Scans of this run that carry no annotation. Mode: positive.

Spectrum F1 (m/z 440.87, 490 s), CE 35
158.89 / 967
326.26 / 85
327.06 / 121
344.85 / 40
346.85 / 413
395.66 / 64
396.78 / 138
399.90 / 68
421.89 / 696
422.97 / 999
423.94 / 570
440.62 / 127

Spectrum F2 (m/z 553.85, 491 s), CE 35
158.99 / 664
417.08 / 220
438.85 / 793
439.94 / 352
457.09 / 263
458.94 / 256
459.92 / 273
481.88 / 152
508.04 / 121
509.31 / 258
512.70 / 134
535.10 / 641
536.00 / 999
537.06 / 168

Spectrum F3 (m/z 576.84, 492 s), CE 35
355.18 / 143
439.06 / 140
440.90 / 339
461.02 / 166
461.97 / 430
462.97 / 999
482.74 / 938
483.59 / 252
519.95 / 192
533.00 / 288
539.70 / 233
558.17 / 643
559.01 / 709
576.60 / 183

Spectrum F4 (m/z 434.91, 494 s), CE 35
314.33 / 80
320.78 / 253
339.19 / 81
340.22 / 480
340.90 / 563
358.55 / 184
376.20 / 85
389.92 / 131
390.76 / 86
393.61 / 80
415.94 / 317
416.77 / 999
417.77 / 153
434.82 / 145

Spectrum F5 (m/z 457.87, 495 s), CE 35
158.90 / 757
321.12 / 130
322.16 / 111
328.86 / 56
342.83 / 275
343.91 / 236
362.95 / 66
363.98 / 246
413.25 / 72
437.74 / 84
439.74 / 999
440.74 / 210
442.82 / 64
457.89 / 161

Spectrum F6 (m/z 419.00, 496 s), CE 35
304.93 / 130
324.96 / 287
329.02 / 79
330.09 / 45
331.14 / 56
342.62 / 44
400.92 / 999
401.82 / 72
403.06 / 224

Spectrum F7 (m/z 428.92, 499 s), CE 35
159.02 / 999
294.84 / 140
316.92 / 149
334.85 / 47
336.36 / 56
337.02 / 244
341.11 / 160
342.06 / 363
343.09 / 250
412.08 / 58
412.99 / 174

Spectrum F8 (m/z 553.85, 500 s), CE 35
158.91 / 328
417.10 / 147
418.26 / 109
422.22 / 147
439.04 / 436
440.05 / 342
458.97 / 276
459.92 / 305
476.67 / 81
527.04 / 80
534.83 / 207
535.81 / 999
536.79 / 111
554.00 / 223

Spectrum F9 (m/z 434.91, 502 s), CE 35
298.19 / 43
320.96 / 328
322.88 / 54
340.42 / 156
341.05 / 633
344.99 / 69
388.21 / 42
415.98 / 226
416.97 / 999
417.96 / 97

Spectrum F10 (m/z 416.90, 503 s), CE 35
280.99 / 68
303.00 / 324
320.90 / 62
322.92 / 183
326.95 / 447
327.93 / 975
329.03 / 500
345.36 / 55
346.74 / 57
398.22 / 177
399.13 / 424
399.94 / 999
401.03 / 68
416.64 / 121

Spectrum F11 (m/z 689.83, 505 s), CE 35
426.82 / 156
477.04 / 177
478.80 / 190
482.93 / 168
553.60 / 145
554.73 / 325
557.97 / 138
575.79 / 653
576.84 / 999
596.60 / 375
624.54 / 189
661.16 / 134
671.94 / 712
672.92 / 924

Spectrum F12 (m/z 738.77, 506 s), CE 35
377.29 / 122
595.35 / 108
601.95 / 924
602.91 / 558
624.18 / 761
624.98 / 681
641.86 / 378
643.73 / 130
644.64 / 266
682.78 / 278
719.98 / 336
720.77 / 999
721.53 / 421
738.38 / 294

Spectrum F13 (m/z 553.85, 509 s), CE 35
158.90 / 244
416.97 / 291
418.18 / 289
439.00 / 735
439.90 / 497
455.19 / 218
457.94 / 256
459.06 / 838
459.89 / 459
505.62 / 246
509.14 / 563
535.00 / 999
535.89 / 807
536.63 / 378

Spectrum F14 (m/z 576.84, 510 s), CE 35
417.78 / 82
440.10 / 84
441.01 / 351
461.91 / 298
462.87 / 571
463.71 / 74
480.08 / 110
480.72 / 79
482.63 / 244
496.70 / 97
542.12 / 89
557.85 / 291
558.88 / 999
576.73 / 79

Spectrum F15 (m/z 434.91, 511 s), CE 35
315.28 / 64
319.59 / 112
320.84 / 104
340.09 / 212
340.98 / 999
352.85 / 63
354.72 / 56
358.68 / 57
372.00 / 56
391.03 / 67
416.07 / 324
416.98 / 899
417.98 / 105
434.99 / 112

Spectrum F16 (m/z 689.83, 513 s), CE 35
418.09 / 181
478.12 / 159
554.29 / 387
555.09 / 256
576.28 / 999
577.02 / 464
595.89 / 522
596.78 / 540
627.37 / 260
637.63 / 152
659.09 / 168
671.10 / 194
672.29 / 938
673.16 / 504

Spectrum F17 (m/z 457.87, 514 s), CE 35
158.98 / 999
292.03 / 85
320.96 / 295
322.04 / 106
343.16 / 229
343.90 / 115
361.91 / 102
362.87 / 245
363.95 / 166
437.58 / 91
439.03 / 357
440.02 / 692
440.91 / 324
457.95 / 188

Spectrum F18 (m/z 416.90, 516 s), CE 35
280.84 / 76
303.04 / 197
320.75 / 62
322.84 / 103
327.01 / 394
328.10 / 878
329.09 / 553
344.87 / 83
345.79 / 42
397.78 / 155
399.02 / 552
399.87 / 999
417.06 / 121

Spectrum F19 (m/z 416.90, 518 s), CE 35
302.66 / 252
320.90 / 83
322.91 / 61
326.98 / 295
327.99 / 880
329.05 / 568
344.63 / 61
345.61 / 106
346.82 / 58
397.36 / 63
398.10 / 247
398.92 / 635
399.93 / 999
416.84 / 54

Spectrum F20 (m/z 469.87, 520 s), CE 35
333.00 / 113
333.93 / 137
351.77 / 89
355.05 / 125
355.79 / 72
372.98 / 66
375.28 / 104
376.09 / 266
424.99 / 117
428.75 / 106
451.14 / 192
451.82 / 999
452.62 / 143
468.14 / 135

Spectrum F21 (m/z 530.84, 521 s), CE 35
393.85 / 378
394.87 / 544
416.10 / 313
416.87 / 350
433.83 / 136
436.15 / 358
437.01 / 999
440.49 / 148
451.20 / 122
489.59 / 378
494.59 / 184
507.43 / 426
511.84 / 855
512.75 / 836

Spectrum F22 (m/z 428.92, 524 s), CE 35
158.92 / 999
294.96 / 258
316.34 / 76
317.00 / 177
334.84 / 41
336.26 / 43
336.89 / 639
341.09 / 176
342.09 / 423
343.10 / 275
359.54 / 71
412.19 / 50
412.90 / 251

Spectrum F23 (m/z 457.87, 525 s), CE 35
158.97 / 999
321.22 / 165
342.97 / 159
343.94 / 322
361.70 / 190
364.00 / 491
385.86 / 110
396.01 / 131
414.03 / 104
416.94 / 98
439.15 / 217
439.95 / 644
440.91 / 238
457.66 / 165

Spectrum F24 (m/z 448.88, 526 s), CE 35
158.88 / 262
280.96 / 312
294.79 / 80
312.78 / 216
334.82 / 420
351.00 / 75
355.06 / 567
405.25 / 78
407.13 / 61
416.88 / 132
419.65 / 90
430.68 / 999
432.08 / 308
448.71 / 163

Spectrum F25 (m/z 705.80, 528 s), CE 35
424.08 / 175
461.09 / 124
538.67 / 169
569.93 / 153
571.05 / 362
583.60 / 199
591.99 / 140
592.87 / 999
611.12 / 162
612.92 / 351
663.30 / 236
688.19 / 675
689.00 / 424
689.68 / 165

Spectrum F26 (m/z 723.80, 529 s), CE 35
430.72 / 125
452.99 / 76
497.06 / 77
587.98 / 79
588.89 / 164
592.50 / 100
609.82 / 999
610.79 / 515
630.74 / 378
651.99 / 137
681.40 / 81
705.81 / 65
706.90 / 419
707.82 / 67

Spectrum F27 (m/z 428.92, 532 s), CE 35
158.92 / 787
294.98 / 253
316.22 / 40
316.95 / 196
334.72 / 54
336.84 / 999
341.08 / 154
342.09 / 481
343.02 / 256
359.11 / 43
360.02 / 57
412.18 / 94
412.94 / 171
413.62 / 64

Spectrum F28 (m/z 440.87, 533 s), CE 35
158.99 / 392
326.11 / 110
346.89 / 46
360.98 / 43
421.81 / 315
422.83 / 295
423.93 / 999
440.93 / 52

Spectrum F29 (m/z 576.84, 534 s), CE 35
281.02 / 81
400.99 / 79
415.04 / 146
440.79 / 149
461.91 / 163
462.89 / 529
481.11 / 92
482.95 / 235
487.73 / 96
518.38 / 133
535.82 / 86
557.51 / 144
558.70 / 999
559.57 / 110

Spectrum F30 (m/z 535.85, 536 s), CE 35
399.01 / 46
420.81 / 51
421.85 / 999
439.23 / 63
439.83 / 292
490.89 / 41
517.13 / 167
517.99 / 239
518.92 / 92
519.94 / 102

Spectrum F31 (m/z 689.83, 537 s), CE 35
532.62 / 195
547.72 / 162
555.05 / 335
559.16 / 199
575.88 / 310
576.87 / 999
595.74 / 479
596.90 / 544
648.91 / 162
658.71 / 228
671.90 / 443
672.86 / 592
673.70 / 395
689.99 / 178

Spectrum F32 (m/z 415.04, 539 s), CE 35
300.87 / 372
316.89 / 45
327.02 / 999
344.57 / 58
396.82 / 199
397.85 / 81

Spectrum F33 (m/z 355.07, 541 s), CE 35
267.11 / 999
284.86 / 141
336.84 / 51
339.14 / 43

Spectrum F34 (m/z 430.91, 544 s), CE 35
158.91 / 313
294.81 / 179
316.79 / 287
336.95 / 999
341.05 / 149
341.98 / 265
343.07 / 205
411.82 / 49
412.99 / 225
413.86 / 56

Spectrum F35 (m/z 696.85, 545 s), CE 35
559.95 / 71
560.98 / 999
565.41 / 57
582.63 / 99
601.62 / 48
602.89 / 85
678.62 / 171
679.64 / 72
696.60 / 51

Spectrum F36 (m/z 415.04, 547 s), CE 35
300.89 / 855
316.83 / 100
320.94 / 93
327.04 / 999
334.90 / 121
344.65 / 97
396.71 / 348
397.84 / 69
398.85 / 43

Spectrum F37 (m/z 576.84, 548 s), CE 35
355.11 / 140
415.13 / 148
441.16 / 223
462.74 / 557
478.93 / 224
481.93 / 131
483.05 / 244
496.87 / 129
504.23 / 115
515.15 / 142
535.86 / 221
558.00 / 235
558.99 / 999
559.81 / 633

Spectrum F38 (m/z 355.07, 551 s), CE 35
267.09 / 999
284.93 / 128
336.85 / 86
339.12 / 45

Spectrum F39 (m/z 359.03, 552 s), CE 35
264.86 / 43
269.03 / 63
270.02 / 122
271.09 / 58
279.07 / 94
326.93 / 84
340.98 / 999
342.01 / 68

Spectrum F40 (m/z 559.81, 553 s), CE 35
423.96 / 279
425.02 / 100
440.26 / 92
445.72 / 186
446.72 / 533
462.93 / 238
465.98 / 223
466.95 / 608
480.27 / 145
480.96 / 166
520.02 / 120
542.22 / 511
542.89 / 999
543.81 / 619

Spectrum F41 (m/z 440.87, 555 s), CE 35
158.93 / 166
327.02 / 41
342.87 / 47
346.84 / 64
359.83 / 42
360.88 / 137
421.82 / 180
422.78 / 422
423.81 / 999

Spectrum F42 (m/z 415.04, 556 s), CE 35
300.90 / 634
316.90 / 163
320.93 / 60
327.11 / 999
334.82 / 92
344.49 / 66
396.25 / 67
396.96 / 344
397.87 / 78

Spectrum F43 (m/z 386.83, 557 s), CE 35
272.98 / 152
288.04 / 142
288.83 / 896
291.97 / 176
293.06 / 78
305.78 / 151
306.86 / 355
342.95 / 83
344.79 / 100
367.29 / 90
368.22 / 581
368.94 / 999
369.93 / 427
386.97 / 166

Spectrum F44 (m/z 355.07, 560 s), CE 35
267.00 / 999
284.88 / 171
336.94 / 71
339.02 / 44

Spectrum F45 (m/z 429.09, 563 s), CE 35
314.83 / 72
330.86 / 42
335.98 / 74
341.09 / 999
385.05 / 45
410.90 / 206
411.71 / 84

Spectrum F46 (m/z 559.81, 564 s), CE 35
422.41 / 135
423.94 / 300
427.16 / 180
444.77 / 417
445.81 / 385
461.94 / 114
464.78 / 170
465.85 / 577
503.50 / 116
518.59 / 158
540.97 / 414
541.94 / 999
542.89 / 206
559.58 / 270

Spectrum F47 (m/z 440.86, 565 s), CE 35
158.98 / 279
279.17 / 46
325.96 / 52
326.95 / 77
343.04 / 73
346.29 / 83
347.01 / 101
360.79 / 66
399.60 / 78
421.97 / 303
423.01 / 470
424.05 / 999
440.57 / 41

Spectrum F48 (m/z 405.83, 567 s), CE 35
285.01 / 148
291.00 / 97
291.89 / 487
309.87 / 340
311.22 / 270
311.96 / 627
324.93 / 91
361.07 / 180
364.87 / 107
386.90 / 637
387.77 / 999
388.88 / 535
389.91 / 79
405.86 / 164

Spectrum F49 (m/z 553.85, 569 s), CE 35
158.97 / 73
438.93 / 110
439.97 / 242
459.93 / 125
469.12 / 127
473.71 / 123
510.24 / 67
516.30 / 59
517.47 / 105
520.72 / 54
523.06 / 71
534.31 / 106
535.75 / 999
536.77 / 53

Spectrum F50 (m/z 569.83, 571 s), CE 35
434.85 / 326
455.32 / 190
456.18 / 380
456.99 / 282
476.74 / 253
490.16 / 171
525.95 / 196
527.01 / 249
529.88 / 215
535.04 / 128
547.28 / 207
552.30 / 999
553.18 / 876
554.02 / 250

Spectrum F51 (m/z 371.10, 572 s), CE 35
276.99 / 85
282.10 / 61
283.27 / 47
290.82 / 46
295.07 / 94
330.19 / 44
352.34 / 158
353.00 / 451
353.91 / 108
355.12 / 999

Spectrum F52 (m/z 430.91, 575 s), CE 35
158.99 / 999
294.81 / 223
317.01 / 354
334.65 / 130
336.83 / 956
341.13 / 316
342.08 / 728
343.09 / 332
359.05 / 84
387.07 / 60
412.06 / 138
412.85 / 410
413.82 / 101

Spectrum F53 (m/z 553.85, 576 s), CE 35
159.14 / 113
394.92 / 136
416.88 / 159
418.06 / 108
438.78 / 172
439.90 / 221
456.69 / 126
459.46 / 148
460.08 / 128
510.14 / 186
534.93 / 513
535.89 / 999
536.87 / 189
553.57 / 128

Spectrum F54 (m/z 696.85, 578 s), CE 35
560.37 / 328
561.05 / 999
578.46 / 64
582.72 / 224
602.73 / 133
612.14 / 61
677.89 / 95
678.82 / 185

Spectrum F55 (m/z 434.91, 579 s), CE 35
316.27 / 81
320.80 / 295
336.63 / 83
339.14 / 87
340.95 / 865
345.06 / 90
345.83 / 120
355.05 / 109
389.70 / 101
392.75 / 97
394.02 / 156
416.04 / 667
416.94 / 999
418.10 / 132

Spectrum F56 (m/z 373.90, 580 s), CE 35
259.29 / 78
285.16 / 40
293.10 / 56
297.01 / 68
300.06 / 56
327.75 / 62
332.16 / 53
355.05 / 467
355.92 / 999
357.04 / 424
357.95 / 67
374.04 / 48

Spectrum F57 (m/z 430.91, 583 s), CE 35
158.95 / 999
294.97 / 251
316.86 / 281
333.98 / 61
335.96 / 70
337.03 / 704
341.13 / 263
342.07 / 807
343.01 / 429
358.91 / 60
386.15 / 55
412.10 / 143
412.85 / 420
413.83 / 133

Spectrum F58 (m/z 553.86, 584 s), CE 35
158.88 / 210
417.21 / 154
438.93 / 166
439.86 / 279
459.18 / 374
460.06 / 132
465.03 / 95
479.52 / 129
506.91 / 117
509.32 / 95
535.14 / 999
535.99 / 938
536.98 / 128
553.59 / 209

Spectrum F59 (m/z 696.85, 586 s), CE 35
559.75 / 72
560.84 / 999
582.93 / 132
602.77 / 75
677.80 / 77
678.76 / 74
679.55 / 70

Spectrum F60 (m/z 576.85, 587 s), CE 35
311.09 / 351
440.92 / 123
462.75 / 86
480.42 / 131
481.90 / 93
482.91 / 250
486.79 / 112
498.97 / 96
535.75 / 117
549.13 / 121
557.04 / 128
558.30 / 539
558.95 / 999
559.90 / 101

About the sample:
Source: Homo sapiens
Instrument: Thermo LTQ XL
Study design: In-gel proteomic characterization of pooled exercise-induced sweat to deepen coverage of the sweat protein content. Pooled sweat was separated on two SDS-PAGE gels with different loading (peptide-based vs protein-based), and gel slices were analysed.
Sample: material: sweat; treatment: exercise on treadmill; method: gel loaded with 175ug_Peptide; fraction: gel slice 11; chromatography: Reversed phase; Easy-Spray PepMap 50µm x 150µm, 100Å, 2µm
Data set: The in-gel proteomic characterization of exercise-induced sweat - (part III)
